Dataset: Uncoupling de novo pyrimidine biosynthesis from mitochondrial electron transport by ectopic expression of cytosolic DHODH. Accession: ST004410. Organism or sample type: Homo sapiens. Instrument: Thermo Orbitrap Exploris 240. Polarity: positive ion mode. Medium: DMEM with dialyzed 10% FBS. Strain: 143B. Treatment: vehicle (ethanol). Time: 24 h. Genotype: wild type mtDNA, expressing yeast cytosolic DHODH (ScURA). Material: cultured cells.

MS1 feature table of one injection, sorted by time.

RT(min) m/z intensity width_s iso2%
8.30 158.165 9.4e4 16 -
8.30 157.988 8.2e4 30 -
8.32 178.009 2.6e5 7 -
8.32 489.115 2.6e5 9 -
8.32 381.079 1.1e5 9 -
8.32 359.000 8.6e4 6 -
8.32 235.092 8.0e4 10 -
8.33 250.093 4.8e5 8 -
8.33 842.202 2.0e5 4 -
8.33 373.031 1.4e5 7 -
8.33 337.018 1.3e5 9 -
8.33 336.140 1.2e5 9 -
8.33 346.980 1.1e5 7 -
8.33 246.079 9.7e4 13 -
8.33 263.087 8.3e4 11 -
8.33 497.049 8.2e4 7 -
8.33 834.063 6.6e4 17 -
8.33 254.123 6.5e4 14 -
8.35 186.078 4.9e5 3 -
8.35 298.097 4.6e5 14 -
8.35 67.566 3.8e5 4 -
8.35 344.984 3.2e5 7 -
8.35 791.155 3.0e5 17 -
8.35 652.053 2.7e5 11 -
8.35 105.074 1.7e5 41 -
8.35 344.228 1.4e5 379 -
8.35 252.973 1.3e5 9 -
8.35 212.088 1.2e5 18 -
8.35 869.608 1.1e5 18 -
8.35 829.771 8.6e4 12 -
8.35 206.139 7.2e4 14 -
8.36 88.039 9.9e5 6 -
8.36 755.142 1.9e5 16 -
8.36 842.286 1.9e5 12 -
8.36 819.028 1.4e5 7 -
8.36 340.028 1.3e5 9 -
8.36 310.095 1.1e5 18 -
8.36 272.258 1.1e5 262 -
8.36 332.186 9.3e4 312 -
8.38 323.002 7.6e5 9 35
8.38 456.040 1.1e5 7 -
8.38 136.049 7.7e4 14 -
8.38 646.045 6.9e4 7 -
8.39 187.001 8.7e5 13 43
8.39 476.161 5.4e5 9 -
8.39 293.098 1.3e5 7 -
8.39 230.023 1.3e5 11 -
8.39 139.988 1.0e5 14 -
8.39 269.248 9.8e4 21 -
8.39 231.989 8.2e4 15 -
8.39 95.060 8.1e4 36 -
8.39 446.187 7.3e4 9 -
8.39 458.035 6.0e4 6 -
8.41 138.055 7.1e5 4 -
8.41 232.986 5.0e5 14 -
8.41 205.082 2.3e5 10 -
8.41 272.018 1.9e5 11 -
8.41 147.080 1.2e5 7 -
8.41 435.101 9.4e4 8 -
8.41 234.984 8.6e4 16 -
8.41 140.996 6.8e4 10 -
8.41 190.994 6.6e4 9 -
8.41 274.013 6.2e4 12 -
8.42 258.110 7.2e5 4 -
8.42 120.066 6.1e5 35 -
8.42 116.034 5.3e5 11 -
8.42 284.053 4.1e5 12 -
8.42 306.181 2.6e5 35 -
8.42 74.024 2.6e5 12 -
8.42 302.064 2.3e5 18 -
8.42 67.677 2.3e5 5 -
8.42 841.534 2.1e5 8 -
8.42 168.069 1.7e5 4 -
8.42 99.092 1.5e5 11 -
8.42 325.113 1.4e5 19 -
8.42 869.894 1.3e5 26 -
8.42 115.964 1.0e5 33 -
8.42 664.009 8.8e4 17 -
8.42 834.447 8.5e4 13 -
8.42 152.023 8.4e4 5 -
8.42 372.177 8.4e4 12 -
8.42 259.092 6.6e4 6 -
8.42 354.123 6.6e4 8 -
8.44 797.046 3.9e5 13 35
8.44 228.028 2.9e5 13 -
8.44 360.150 2.8e5 27 -
8.44 870.038 1.9e5 17 -
8.44 608.063 1.6e5 17 -
8.44 388.181 1.3e5 24 -
8.44 82.348 6.9e4 8 -
8.44 183.102 6.4e4 155 -
8.44 163.060 6.1e4 18 -
8.44 353.309 6.0e4 39 -
8.46 841.785 7.6e5 26 -
8.46 343.124 2.2e5 19 -
8.46 231.994 1.0e5 13 -
8.46 869.752 1.0e5 21 -
8.46 653.147 8.4e4 21 -
8.47 187.071 2.6e5 9 -
8.47 870.181 2.0e5 11 -
8.47 127.039 8.7e4 7 -
8.47 834.216 8.4e4 21 -
8.47 213.092 8.0e4 21 -
8.47 811.169 6.9e4 9 -
8.49 841.701 7.0e5 23 -
8.49 841.618 5.4e5 18 -
8.49 572.068 2.2e5 11 -
8.49 213.095 1.9e5 30 -
8.49 841.450 1.9e5 13 -
8.49 69.457 1.7e5 11 -
8.49 212.088 1.7e5 16 -
8.49 834.138 1.3e5 5 -
8.49 152.023 1.1e5 4 -
8.49 400.244 1.1e5 35 -
8.49 97.028 7.2e4 10 -
8.49 101.060 7.1e4 77 -
8.49 680.481 6.5e4 21 -
8.50 144.065 6.0e5 10 -
8.50 241.155 3.6e5 64 -
8.50 777.109 3.4e5 8 -
8.50 67.677 2.9e5 8 -
8.50 777.571 1.8e5 7 -
8.50 777.495 1.8e5 10 -
8.50 315.059 1.5e5 10 -
8.50 776.879 1.3e5 22 -
8.50 260.053 1.2e5 11 -
8.50 193.134 8.7e4 31 -
8.50 213.148 8.6e4 36 -
8.50 288.253 6.3e4 131 -
8.52 407.166 4.0e5 9 -
8.52 126.055 2.6e5 10 -
8.52 324.059 2.3e5 11 -
8.52 608.114 2.3e5 8 -
8.52 608.121 1.9e5 13 -
8.52 870.466 1.7e5 8 -
8.52 809.012 1.3e5 11 -
8.52 98.060 1.2e5 14 -
8.52 608.048 1.1e5 12 -
8.52 96.044 1.1e5 12 -
8.52 274.092 1.0e5 8 -
8.52 383.218 7.9e4 30 -
8.52 829.843 7.8e4 7 -
8.52 212.043 7.0e4 8 -
8.52 172.097 7.0e4 75 -
8.52 243.163 6.5e4 8 -
8.53 842.035 6.2e5 26 -
8.53 615.155 5.1e5 10 -
8.53 777.033 3.2e5 10 -
8.53 777.341 3.1e5 11 -
8.53 415.175 2.6e5 13 -
8.53 214.099 1.9e5 37 -
8.53 212.102 1.7e5 20 -
8.53 225.196 1.5e5 37 -
8.53 215.094 9.3e4 23 -
8.53 176.092 8.8e4 33 -
8.55 841.534 3.1e5 8 -
8.55 172.116 2.1e5 45 -
8.55 842.370 1.7e5 10 -
8.55 870.324 1.6e5 16 -
8.55 196.080 1.3e5 35 -
8.55 776.800 9.0e4 20 -
8.55 213.101 7.6e4 35 -
8.55 870.610 7.6e4 22 -
8.55 282.155 7.0e4 373 -
8.55 292.103 6.6e4 8 -
8.55 747.554 6.2e4 6 -
8.56 777.186 3.1e5 8 -
8.56 776.955 2.5e5 21 -
8.56 212.089 1.5e5 9 -
8.56 632.076 9.5e4 21 -
8.58 842.119 3.9e5 26 -
8.58 777.264 3.8e5 14 -
8.58 240.143 1.7e5 27 -
8.58 616.159 9.7e4 11 -
8.58 426.992 8.1e4 24 -
8.58 191.066 7.4e4 10 -
8.58 394.316 6.5e4 358 -
8.58 646.036 6.5e4 8 -
8.60 841.868 6.4e5 22 -
8.60 241.031 1.1e5 12 -
8.60 784.054 8.1e4 21 -
8.61 262.103 3.2e5 14 -
8.61 263.124 1.7e5 7 -
8.61 834.293 7.3e4 20 -
8.63 652.053 3.9e5 8 -
8.63 277.139 3.2e5 10 -
8.63 70.008 7.2e4 23 -
8.64 235.093 2.9e5 9 -
8.64 226.180 1.7e5 43 -
8.64 339.264 1.4e5 17 -
8.64 262.151 8.0e4 7 -
8.64 674.035 7.7e4 5 -
8.64 217.082 7.7e4 8 -
8.64 158.986 6.9e4 27 -
8.64 257.153 6.5e4 9 -
8.66 450.019 5.2e5 9 -
8.66 234.077 5.0e5 7 -
8.66 365.106 3.9e5 7 -
8.66 400.148 3.0e5 6 -
8.66 472.001 1.3e5 7 -
